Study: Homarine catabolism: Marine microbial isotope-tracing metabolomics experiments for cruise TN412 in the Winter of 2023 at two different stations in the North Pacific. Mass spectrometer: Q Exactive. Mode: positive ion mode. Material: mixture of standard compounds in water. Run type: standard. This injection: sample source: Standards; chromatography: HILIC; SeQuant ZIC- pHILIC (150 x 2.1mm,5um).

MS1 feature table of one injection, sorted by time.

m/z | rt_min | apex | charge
179.990 | 14.97 | 4.7e4 | -
140.972 | 14.97 | 4.4e4 | -
60.058 | 14.97 | 4.1e4 | -
218.949 | 14.97 | 4.0e4 | -
186.944 | 14.97 | 3.6e4 | -
418.893 | 14.97 | 2.8e4 | -
202.922 | 14.99 | 5.3e4 | -
375.938 | 14.99 | 3.3e4 | -
374.904 | 14.99 | 3.1e4 | -
351.938 | 14.99 | 2.7e4 | -
193.095 | 15.00 | 4.0e4 | -
250.051 | 15.02 | 5.2e4 | -
105.070 | 15.02 | 2.5e4 | -
95.061 | 15.03 | 9.0e4 | -
112.051 | 15.03 | 3.1e4 | -
127.075 | 15.03 | 2.5e4 | -
112.062 | 15.05 | 8.1e4 | -
657.123 | 15.05 | 4.3e4 | -
651.108 | 15.05 | 3.8e4 | -
136.062 | 15.07 | 1.1e5 | -
93.022 | 15.07 | 1.0e5 | -
326.057 | 15.07 | 3.8e4 | -
222.112 | 15.07 | 2.5e4 | -
663.122 | 15.07 | 2.4e4 | -
637.116 | 15.08 | 6.3e4 | 1
60.058 | 15.08 | 4.2e4 | -
755.089 | 15.08 | 3.0e4 | -
664.114 | 15.08 | 2.6e4 | -
229.199 | 15.08 | 2.4e4 | -
713.084 | 15.10 | 5.9e4 | 1
77.039 | 15.10 | 5.5e4 | -
733.108 | 15.10 | 5.3e4 | -
308.081 | 15.10 | 4.7e4 | -
355.368 | 15.10 | 3.5e4 | -
139.123 | 15.10 | 2.9e4 | -
652.132 | 15.11 | 3.4e4 | -
711.127 | 15.13 | 1.4e5 | 1
735.082 | 15.13 | 2.7e4 | -
86.061 | 15.14 | 1.5e5 | -
346.055 | 15.14 | 1.4e5 | -
